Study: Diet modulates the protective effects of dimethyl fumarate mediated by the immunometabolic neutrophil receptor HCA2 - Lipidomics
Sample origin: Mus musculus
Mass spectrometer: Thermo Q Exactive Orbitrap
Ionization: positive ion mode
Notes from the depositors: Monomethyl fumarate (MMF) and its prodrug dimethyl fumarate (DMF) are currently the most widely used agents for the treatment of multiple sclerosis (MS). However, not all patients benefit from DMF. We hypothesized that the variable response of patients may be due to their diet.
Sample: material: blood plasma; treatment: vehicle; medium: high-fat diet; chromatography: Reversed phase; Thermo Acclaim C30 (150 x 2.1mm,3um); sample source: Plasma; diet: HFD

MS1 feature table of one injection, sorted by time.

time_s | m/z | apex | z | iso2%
442 | 1556.059 | 3.1e5 | 1 | -
442 | 1068.730 | 2.7e5 | 1 | -
442 | 853.050 | 2.5e5 | - | -
442 | 1750.097 | 2.0e5 | - | -
442 | 646.420 | 1.9e5 | - | -
445 | 1660.127 | 1.3e6 | 1 | 66
445 | 780.492 | 1.0e6 | - | -
445 | 1243.326 | 5.5e5 | - | -
445 | 780.457 | 4.4e5 | - | -
445 | 850.591 | 3.7e5 | - | -
445 | 1046.718 | 3.0e5 | 1 | -
445 | 703.823 | 2.9e5 | 3 | -
445 | 925.270 | 2.1e5 | - | -
445 | 828.600 | 1.8e5 | - | -
445 | 573.486 | 1.8e5 | - | -
447 | 727.573 | 3.8e6 | 1 | 10
447 | 1632.094 | 3.0e6 | 1 | -
447 | 429.371 | 2.9e6 | 1 | -
447 | 1217.817 | 1.0e6 | - | -
447 | 1242.824 | 9.7e5 | - | -
447 | 777.590 | 8.5e5 | 1 | -
447 | 828.044 | 7.1e5 | - | -
447 | 1192.305 | 6.4e5 | 2 | -
447 | 889.617 | 5.8e5 | 1 | -
447 | 445.366 | 5.3e5 | 1 | -
447 | 1411.002 | 3.4e5 | - | -
447 | 762.505 | 3.3e5 | 1 | -
447 | 764.517 | 2.9e5 | - | -
447 | 760.198 | 2.8e5 | - | -
447 | 801.647 | 2.3e5 | - | -
447 | 817.050 | 2.2e5 | - | -
447 | 571.372 | 2.0e5 | - | -
449 | 870.521 | 6.0e6 | 1 | 14
449 | 820.506 | 3.6e6 | 1 | -
449 | 623.502 | 3.1e6 | 1 | -
449 | 1582.078 | 2.6e6 | 1 | -
449 | 818.507 | 1.7e6 | 1 | -
449 | 742.536 | 1.6e6 | 1 | -
449 | 1532.061 | 1.4e6 | 1 | -
449 | 1510.080 | 1.3e6 | 1 | -
449 | 749.555 | 1.2e6 | 1 | -
449 | 900.556 | 9.9e5 | - | -
449 | 768.493 | 9.0e5 | - | -
449 | 780.612 | 8.0e5 | - | -
449 | 938.508 | 7.6e5 | 1 | -
449 | 887.512 | 6.7e5 | - | -
449 | 1006.496 | 6.1e5 | - | -
449 | 803.035 | 6.1e5 | - | -
449 | 884.536 | 6.0e5 | 1 | -
449 | 905.514 | 5.6e5 | - | -
449 | 860.489 | 5.4e5 | - | -
449 | 839.552 | 5.2e5 | - | -
449 | 743.461 | 5.0e5 | - | -
449 | 848.575 | 5.0e5 | - | -
449 | 839.598 | 3.3e5 | - | -
452 | 1474.838 | 2.7e6 | 1 | 43
452 | 1491.864 | 2.0e6 | 1 | -
452 | 1496.819 | 1.8e6 | 1 | -
452 | 800.578 | 1.1e6 | 1 | -
452 | 1025.206 | 5.3e5 | - | -
452 | 677.558 | 4.5e5 | - | -
455 | 1205.815 | 5.7e5 | - | -
455 | 765.524 | 2.9e5 | - | -
457 | 846.521 | 8.7e6 | 1 | -
457 | 1534.078 | 6.0e6 | 1 | -
457 | 721.584 | 4.3e6 | 1 | -
457 | 1608.092 | 3.6e6 | 1 | -
457 | 1558.075 | 3.3e6 | 1 | -
457 | 794.510 | 2.2e6 | 1 | -
457 | 880.580 | 2.1e6 | 1 | -
457 | 825.585 | 1.7e6 | - | -
457 | 1193.312 | 1.5e6 | 2 | -
457 | 1658.108 | 1.4e6 | - | -
457 | 814.533 | 1.1e6 | - | -
457 | 863.509 | 9.4e5 | - | -
457 | 914.509 | 9.0e5 | - | -
457 | 836.493 | 8.3e5 | 1 | -
457 | 1168.306 | 6.4e5 | 2 | -
457 | 1156.810 | 6.1e5 | 2 | -
460 | 803.603 | 9.1e6 | 1 | 14
460 | 1495.116 | 2.5e6 | - | -
460 | 756.495 | 2.2e6 | - | -
460 | 1517.101 | 1.8e6 | 1 | -
460 | 804.043 | 1.7e6 | - | -
460 | 1170.318 | 1.1e6 | 1 | -
460 | 1218.323 | 9.7e5 | 2 | -
460 | 1596.593 | 9.0e5 | 2 | -
460 | 1601.068 | 9.0e5 | 1 | -
460 | 1389.025 | 8.4e5 | - | -
460 | 1594.085 | 7.4e5 | - | -
460 | 1245.294 | 7.0e5 | - | -
460 | 1002.693 | 6.1e5 | 2 | -
464 | 1512.096 | 9.3e6 | 1 | 48
464 | 1231.331 | 6.1e6 | 2 | -
464 | 1206.321 | 5.9e6 | 2 | -
464 | 844.521 | 4.6e6 | 1 | -
464 | 1584.595 | 4.2e6 | 1 | -
464 | 1609.604 | 4.2e6 | 1 | -
464 | 1652.082 | 3.8e6 | 1 | -
464 | 1634.612 | 3.4e6 | - | -
464 | 1702.095 | 3.2e6 | 1 | -
464 | 788.519 | 2.8e6 | 1 | -
464 | 1265.826 | 2.6e6 | - | -
464 | 1644.098 | 2.3e6 | - | -
464 | 1598.107 | 2.0e6 | - | -
464 | 1987.881 | 2.0e6 | - | -
464 | 1644.599 | 1.9e6 | - | -
464 | 829.048 | 1.9e6 | - | -
464 | 1240.319 | 1.6e6 | 2 | -
464 | 1618.590 | 1.5e6 | 2 | -
464 | 1215.307 | 1.1e6 | 2 | -
464 | 1621.600 | 1.1e6 | - | -
464 | 913.525 | 1.0e6 | - | -
464 | 886.506 | 1.0e6 | - | -
464 | 1676.082 | 1.0e6 | 1 | -
464 | 1596.091 | 1.0e6 | 1 | -
464 | 1560.590 | 9.1e5 | - | -
464 | 1270.800 | 8.6e5 | - | -
464 | 910.549 | 8.5e5 | - | -
464 | 1237.810 | 8.2e5 | - | -
464 | 793.052 | 7.6e5 | - | -
464 | 1605.088 | 7.5e5 | 1 | -
464 | 1235.801 | 7.0e5 | - | -
464 | 980.681 | 6.5e5 | - | -
464 | 1227.300 | 5.2e5 | 1 | -
467 | 1181.315 | 2.8e6 | 2 | -
467 | 734.574 | 1.7e6 | - | -
467 | 964.521 | 1.4e6 | 1 | -
467 | 840.549 | 9.0e5 | - | -
470 | 881.513 | 7.4e6 | 1 | -
470 | 818.566 | 5.3e6 | 1 | -
470 | 1647.576 | 9.0e5 | 2 | -
470 | 1219.829 | 8.8e5 | 2 | -
470 | 937.154 | 7.6e5 | - | -
470 | 1673.072 | 7.3e5 | - | -
473 | 1560.093 | 7.4e6 | 1 | -
473 | 859.529 | 6.2e6 | 1 | -
473 | 1663.065 | 4.0e6 | 1 | -
473 | 1182.823 | 3.3e6 | - | -
473 | 1685.054 | 2.0e6 | 1 | -
473 | 1194.822 | 1.7e6 | - | -
473 | 817.052 | 9.6e5 | - | -
473 | 765.560 | 5.7e5 | - | -
476 | 1586.611 | 7.8e6 | 1 | -
476 | 1641.083 | 5.3e6 | 1 | 46
476 | 782.471 | 4.6e6 | 1 | -
476 | 820.523 | 4.2e6 | 1 | -
476 | 1977.389 | 3.7e6 | - | -
476 | 1598.611 | 3.0e6 | 2 | -
476 | 738.541 | 2.9e6 | 1 | -
476 | 2368.666 | 2.8e6 | - | -
476 | 1208.334 | 2.6e6 | 2 | -
476 | 1184.839 | 2.6e6 | - | -
476 | 1989.890 | 2.2e6 | 1 | -
476 | 1636.584 | 2.2e6 | 1 | -
476 | 794.056 | 2.1e6 | - | -
476 | 782.450 | 2.0e6 | - | -
476 | 1183.326 | 1.8e6 | 1 | -
476 | 1573.603 | 1.7e6 | 2 | -
476 | 1627.091 | 1.4e6 | 1 | -
476 | 715.575 | 1.3e6 | - | -
476 | 1629.593 | 1.2e6 | - | -
476 | 718.537 | 1.0e6 | - | -
476 | 1604.082 | 9.7e5 | - | -
476 | 1615.590 | 8.4e5 | 2 | -
476 | 2393.665 | 7.3e5 | - | -
476 | 714.506 | 6.9e5 | - | -
476 | 2089.340 | 5.4e5 | - | -
479 | 1667.105 | 9.0e6 | 1 | 47
479 | 1195.329 | 7.4e6 | 2 | -
479 | 1638.147 | 6.8e6 | 1 | -
479 | 1689.086 | 5.2e6 | 1 | 51
479 | 885.545 | 5.1e6 | 1 | 23
479 | 1550.112 | 4.7e6 | 1 | 32
479 | 586.436 | 3.4e6 | - | -
479 | 1654.095 | 3.0e6 | 1 | 52
479 | 805.052 | 2.6e6 | 1 | -
479 | 1711.071 | 2.2e6 | 1 | 71
479 | 1577.127 | 1.9e6 | - | -
479 | 1572.093 | 1.7e6 | 1 | -
479 | 1229.323 | 1.7e6 | 2 | -
479 | 1679.096 | 1.5e6 | - | -
479 | 1620.100 | 1.4e6 | 2 | -
479 | 1624.599 | 1.2e6 | 2 | -
479 | 841.617 | 1.2e6 | 1 | -
479 | 1693.105 | 1.1e6 | - | -
479 | 1364.017 | 1.0e6 | 1 | 54
479 | 1699.063 | 8.4e5 | - | -
479 | 745.480 | 7.3e5 | - | -
479 | 1715.095 | 5.0e5 | - | -
479 | 936.650 | 4.4e5 | - | -
479 | 256.298 | 4.0e5 | - | -
483 | 852.557 | 7.0e6 | 1 | -
483 | 764.523 | 4.6e6 | 1 | -
483 | 907.530 | 3.8e6 | 1 | -
483 | 1617.089 | 3.1e6 | 1 | -
483 | 835.531 | 2.6e6 | - | -
483 | 1660.131 | 2.5e6 | 1 | -
483 | 929.508 | 1.3e6 | - | -
483 | 1640.074 | 1.2e6 | - | -
483 | 580.576 | 1.1e6 | - | -
483 | 1651.070 | 7.0e5 | - | -
483 | 1008.511 | 6.2e5 | - | -
487 | 790.535 | 3.7e6 | 1 | -
487 | 779.605 | 2.5e6 | 1 | -
487 | 889.525 | 1.3e6 | - | -
487 | 764.557 | 1.3e6 | - | -
487 | 940.522 | 1.2e6 | 1 | -
487 | 866.622 | 8.4e5 | - | -
487 | 862.507 | 7.7e5 | - | -
487 | 801.582 | 6.6e5 | - | -
487 | 825.583 | 4.3e5 | - | -
489 | 878.568 | 7.8e6 | 1 | -
489 | 1493.882 | 3.3e6 | 1 | 39
489 | 882.598 | 2.0e6 | 1 | -
493 | 1476.855 | 5.6e6 | 1 | 39
493 | 816.549 | 4.8e6 | 1 | -
493 | 623.503 | 3.9e6 | 1 | -
493 | 1498.837 | 3.0e6 | 1 | 49
493 | 883.531 | 2.9e6 | 1 | -
493 | 791.603 | 2.5e6 | 1 | -
493 | 714.542 | 2.3e6 | - | -
493 | 861.546 | 1.8e6 | - | -
493 | 905.512 | 1.7e6 | - | -
493 | 839.552 | 1.6e6 | 1 | -
493 | 822.525 | 9.6e5 | - | -
493 | 752.520 | 4.3e5 | - | -
493 | 864.513 | 3.5e5 | - | -
493 | 844.584 | 3.3e5 | - | -
493 | 524.371 | 3.2e5 | - | -
495 | 740.558 | 8.1e6 | 1 | -
495 | 740.522 | 7.6e6 | 1 | 11
495 | 846.522 | 5.3e6 | - | -
495 | 816.589 | 4.6e6 | 1 | -
495 | 834.526 | 2.1e6 | - | -
495 | 1526.113 | 1.3e6 | 1 | -
495 | 1549.101 | 1.2e6 | - | -
499 | 827.600 | 5.4e6 | 1 | -
499 | 1983.345 | 2.0e6 | 1 | -
499 | 649.517 | 9.7e5 | - | -
502 | 1610.108 | 7.7e6 | 1 | -
502 | 896.535 | 6.4e6 | 1 | -
502 | 1585.111 | 4.6e6 | - | -
502 | 1574.113 | 2.3e6 | - | -
502 | 824.577 | 6.4e5 | - | -
505 | 1583.618 | 8.6e6 | 1 | 27
505 | 1576.127 | 7.5e6 | 1 | 49
505 | 766.573 | 5.6e6 | 1 | -
505 | 1572.624 | 5.5e6 | 1 | -
505 | 1550.110 | 5.3e6 | 1 | 70
505 | 1485.132 | 4.1e6 | - | -
505 | 790.576 | 3.9e6 | 1 | -
505 | 685.562 | 3.9e6 | 1 | -
505 | 2440.671 | 3.6e6 | - | -
505 | 1231.331 | 3.5e6 | 2 | -
505 | 844.519 | 3.5e6 | 1 | -
505 | 1459.121 | 3.2e6 | - | -
505 | 1623.113 | 3.1e6 | 2 | -
505 | 1232.835 | 3.0e6 | 1 | -
505 | 1571.620 | 2.6e6 | - | -
505 | 1703.099 | 2.0e6 | - | -
505 | 1481.109 | 1.9e6 | - | -
505 | 1181.845 | 1.8e6 | - | -
505 | 1507.118 | 1.8e6 | - | -
505 | 2020.896 | 1.7e6 | - | -
505 | 1220.339 | 1.5e6 | 2 | -
505 | 2026.894 | 1.5e6 | 1 | -
505 | 818.056 | 1.3e6 | - | -
505 | 594.485 | 1.1e6 | - | -
508 | 1428.121 | 7.1e6 | 1 | 36
508 | 1180.334 | 6.5e6 | 2 | -
508 | 1987.397 | 5.4e6 | - | -
508 | 1986.897 | 5.4e6 | 1 | -
508 | 2038.397 | 4.5e6 | 1 | -
508 | 1532.622 | 4.2e6 | - | -
508 | 1634.616 | 3.7e6 | 1 | 55
508 | 1128.834 | 3.6e6 | 2 | -
508 | 716.555 | 3.4e6 | 1 | -
508 | 807.672 | 2.9e6 | - | -
508 | 1624.625 | 2.4e6 | - | -
508 | 1520.126 | 2.3e6 | - | -
508 | 1565.614 | 2.3e6 | - | -
508 | 1214.830 | 1.7e6 | - | -
508 | 2026.393 | 1.7e6 | - | -
508 | 779.603 | 1.6e6 | - | -
508 | 666.482 | 1.2e6 | - | -
508 | 1652.092 | 1.1e6 | 1 | -
508 | 769.478 | 7.2e5 | - | -
512 | 1557.131 | 6.7e6 | 1 | 52
512 | 776.577 | 5.9e6 | 1 | -
512 | 1596.126 | 3.4e6 | 1 | 75
512 | 1193.341 | 3.0e6 | - | -
512 | 1647.619 | 2.4e6 | - | -
512 | 1648.122 | 2.3e6 | 1 | -
512 | 1245.344 | 1.9e6 | - | -
512 | 2000.908 | 1.6e6 | - | -
512 | 1245.846 | 1.2e6 | - | -
515 | 1664.159 | 9.0e6 | 1 | 55
515 | 599.502 | 6.1e6 | 1 | -
515 | 728.519 | 3.2e6 | - | -
515 | 802.594 | 2.8e6 | - | -
515 | 1630.107 | 1.6e6 | - | -
518 | 922.550 | 2.9e6 | - | -
518 | 742.571 | 2.0e6 | - | -
522 | 625.518 | 7.6e6 | 1 | -
522 | 796.582 | 6.3e6 | 1 | -
522 | 739.596 | 4.0e6 | - | -
522 | 826.595 | 3.1e6 | - | -
525 | 1520.206 | 9.1e6 | 1 | 45
525 | 1976.890 | 6.7e6 | - | -
525 | 1606.100 | 3.4e6 | - | -
525 | 820.526 | 3.2e6 | - | -
529 | 764.522 | 8.8e6 | 1 | -
529 | 1546.084 | 8.1e6 | 1 | 57
529 | 1575.117 | 7.9e6 | - | -
529 | 1954.908 | 7.2e6 | 2 | -
529 | 1965.894 | 7.0e6 | 2 | -
529 | 2356.679 | 5.2e6 | 2 | -
529 | 2365.677 | 3.1e6 | - | -
529 | 793.549 | 1.9e6 | - | -
529 | 1975.888 | 1.6e6 | - | -
529 | 2338.671 | 1.6e6 | - | -
529 | 391.529 | 1.3e6 | - | -
532 | 782.451 | 9.3e6 | - | -
532 | 2381.184 | 4.4e6 | 2 | -
532 | 2305.671 | 3.6e6 | - | -
532 | 575.502 | 3.0e6 | - | -
535 | 2395.188 | 9.4e6 | - | -
535 | 1979.909 | 9.0e6 | 1 | -
535 | 1550.134 | 8.7e6 | - | -
535 | 1588.627 | 7.9e6 | - | -
535 | 1980.410 | 7.2e6 | - | -
535 | 768.591 | 5.3e6 | - | -
535 | 1599.618 | 4.9e6 | - | -
535 | 1990.398 | 4.7e6 | 2 | -
538 | 1562.108 | 6.4e6 | 1 | -
538 | 601.518 | 4.7e6 | - | -
542 | 1501.117 | 3.9e6 | - | -
544 | 2287.695 | 8.6e6 | - | -
544 | 1908.909 | 8.1e6 | - | -
544 | 1942.396 | 4.0e6 | 2 | -
544 | 706.593 | 2.9e6 | - | -
548 | 1538.608 | 8.5e6 | 1 | 92
548 | 1527.112 | 8.0e6 | 2 | -
548 | 379.027 | 6.0e6 | - | -
548 | 379.277 | 5.3e6 | - | -
548 | 1148.843 | 5.3e6 | - | -
548 | 2308.684 | 4.6e6 | 2 | -
548 | 1159.331 | 3.9e6 | 2 | -
548 | 1563.623 | 1.9e6 | - | -
552 | 2301.701 | 4.5e6 | 1 | -
552 | 2334.184 | 3.7e6 | 2 | -
552 | 2313.696 | 3.0e6 | - | -
552 | 1940.898 | 2.9e6 | 1 | -
552 | 796.522 | 2.6e6 | - | -
552 | 1161.350 | 2.6e6 | 2 | -
555 | 1620.187 | 7.7e6 | - | -
555 | 2327.725 | 6.6e6 | - | -
555 | 2325.205 | 5.5e6 | 2 | -
555 | 1933.926 | 4.8e6 | 1 | -
555 | 1172.338 | 4.5e6 | 2 | -
555 | 2333.690 | 3.5e6 | 1 | -
555 | 1967.906 | 2.9e6 | - | -
555 | 1986.400 | 2.0e6 | - | -
555 | 1962.406 | 1.9e6 | - | -
558 | 599.501 | 9.4e6 | - | -
558 | 1579.148 | 9.2e6 | - | -
558 | 2362.213 | 8.1e6 | - | -
558 | 2374.714 | 7.3e6 | - | -
558 | 1968.918 | 7.2e6 | 2 | -
558 | 1185.345 | 6.6e6 | 2 | -
558 | 1982.935 | 6.0e6 | - | -
558 | 2360.704 | 5.4e6 | 1 | -
558 | 816.591 | 3.3e6 | - | -
558 | 2376.722 | 3.2e6 | - | -
558 | 2373.219 | 3.2e6 | 2 | -
558 | 1981.441 | 3.0e6 | - | -
558 | 2372.709 | 2.5e6 | 1 | -
558 | 1576.626 | 2.2e6 | - | -
562 | 860.616 | 8.1e6 | 1 | -
562 | 1198.355 | 4.3e6 | 2 | -
562 | 1599.120 | 2.3e6 | - | -
562 | 846.596 | 2.2e6 | - | -
562 | 730.570 | 1.7e6 | - | -
562 | 1978.406 | 1.3e6 | - | -
565 | 842.626 | 9.9e6 | 1 | 22
565 | 717.591 | 8.0e6 | 1 | -
565 | 1633.120 | 2.1e6 | - | -
565 | 1575.118 | 1.9e6 | - | -
565 | 1211.359 | 1.1e6 | - | -
568 | 1559.172 | 9.6e6 | - | -
568 | 1533.156 | 7.7e6 | 1 | 109
568 | 1614.143 | 5.0e6 | 1 | -
568 | 799.594 | 2.6e6 | - | -
568 | 869.646 | 1.1e6 | - | -
571 | 1639.151 | 7.7e6 | - | -
571 | 1604.162 | 6.9e6 | 1 | -
571 | 1549.191 | 6.3e6 | - | -
571 | 1638.139 | 4.3e6 | - | -
571 | 810.675 | 3.7e6 | - | -
